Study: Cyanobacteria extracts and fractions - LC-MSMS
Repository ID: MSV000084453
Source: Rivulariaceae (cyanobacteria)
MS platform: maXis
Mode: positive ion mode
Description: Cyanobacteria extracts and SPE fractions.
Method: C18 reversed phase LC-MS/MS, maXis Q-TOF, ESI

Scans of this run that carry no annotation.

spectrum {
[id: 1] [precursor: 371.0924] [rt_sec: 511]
m/z	интенсивность
73.0090	150
91.0216	46
149.0194	103
167.0330	84
184.8671	247
185.8662	47
225.0217	85
226.0228	43
227.0169	77
250.9510	52
266.9849	423
267.9816	145
268.9643	417
281.0427	86
283.0158	155
284.9962	999
285.9967	284
286.9920	169
287.9798	46
299.0484	334
303.0112	100
305.0064	43
}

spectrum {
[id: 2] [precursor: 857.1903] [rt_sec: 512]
m/z	интенсивность
184.0536	36
223.0465	16
224.0430	15
225.0263	11
283.0430	8
299.0485	21
301.0440	16
355.0606	41
356.0585	33
357.0604	34
358.0517	12
359.0154	10
373.0858	8
429.0846	8
430.0843	17
431.0793	10
635.3794	10
721.1841	13
722.1888	9
855.1835	11
855.2271	12
857.1910	999
}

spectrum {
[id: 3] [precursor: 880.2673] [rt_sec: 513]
m/z	интенсивность
184.0520	999
185.0538	101
355.0564	79
359.0191	47
541.1089	45
709.1740	65
861.1656	41
863.1687	44
878.5790	129
}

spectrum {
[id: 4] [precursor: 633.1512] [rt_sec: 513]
m/z	интенсивность
142.9128	76
167.0336	18
184.8667	15
223.0446	37
224.0473	30
225.0277	16
226.0280	17
227.0253	20
284.9963	49
285.9973	21
286.9946	27
299.0493	43
301.0472	25
355.0622	52
356.0598	29
357.0561	108
358.0643	36
359.0216	20
360.0218	15
361.0135	32
373.0831	28
633.1497	999
}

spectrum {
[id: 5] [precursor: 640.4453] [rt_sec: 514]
m/z	интенсивность
115.0828	9
173.1320	15
284.8020	8
637.1475	12
637.3793	9
637.4234	7
638.1427	8
640.4449	999
}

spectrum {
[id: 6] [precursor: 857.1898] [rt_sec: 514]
m/z	интенсивность
184.0511	111
223.0426	25
225.0243	35
226.9336	23
283.0349	21
284.8004	35
355.0575	42
359.0178	29
533.4692	20
633.1530	24
634.1539	31
635.1454	28
707.1636	20
721.1883	166
722.1971	52
723.1993	27
797.1873	24
854.6082	21
855.2240	107
855.5815	36
855.6269	35
857.1910	999
}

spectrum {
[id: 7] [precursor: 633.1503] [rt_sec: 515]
m/z	интенсивность
73.0109	18
80.9976	26
115.0813	31
142.9127	49
173.1325	65
184.8665	20
223.0466	40
224.0429	23
225.0452	28
284.8004	17
285.0012	29
301.0471	21
311.2123	18
355.0599	34
356.0587	39
357.0598	61
358.0587	38
360.0190	18
361.0204	21
387.2626	17
429.2764	23
633.1509	999
}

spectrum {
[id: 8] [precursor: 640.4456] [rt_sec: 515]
m/z	интенсивность
115.0819	7
173.1303	13
237.0615	9
299.0491	8
355.0599	17
356.0611	6
371.0948	6
640.4452	999
}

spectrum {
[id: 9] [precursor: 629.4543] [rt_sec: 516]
m/z	интенсивность
115.0819	412
117.0615	139
173.1307	999
175.1107	83
185.1121	83
223.0457	419
224.0444	130
231.1791	208
284.9964	170
299.0478	232
311.2056	99
355.0611	886
356.0594	247
357.0608	167
359.0177	239
361.0180	85
369.2508	112
371.0909	224
371.2308	119
372.0930	93
429.0840	143
429.2797	83
}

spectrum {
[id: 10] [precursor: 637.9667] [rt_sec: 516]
m/z	интенсивность
115.0828	185
117.0633	66
173.1306	344
214.1359	71
223.0443	92
237.0611	419
238.0628	71
284.9949	129
297.0680	84
299.0488	205
341.0098	86
355.0609	739
356.0598	90
359.0138	154
371.0928	244
373.0708	73
429.0815	134
634.1562	79
635.1489	999
635.3756	156
636.1507	373
636.3828	66
}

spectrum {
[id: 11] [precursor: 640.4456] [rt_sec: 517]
m/z	интенсивность
173.1302	12
223.0453	41
237.0624	117
238.0634	19
239.0775	13
266.9832	13
281.0377	24
284.9965	37
297.0696	21
299.0495	63
300.0502	16
341.0081	14
355.0607	235
356.0604	69
357.0593	28
359.0193	41
371.0922	72
372.0932	19
373.0848	11
429.0832	30
445.1137	14
640.4451	999
}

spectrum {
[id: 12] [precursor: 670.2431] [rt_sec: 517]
m/z	интенсивность
73.0107	252
142.9117	485
149.0194	304
167.0314	362
225.0233	451
237.0632	285
239.0776	378
284.9959	311
299.0494	578
341.0087	387
342.0048	249
355.0593	982
356.0609	301
359.0178	999
360.0208	476
361.0176	325
429.0834	360
430.0822	225
640.4438	973
640.9457	467
667.3993	942
668.3985	306
}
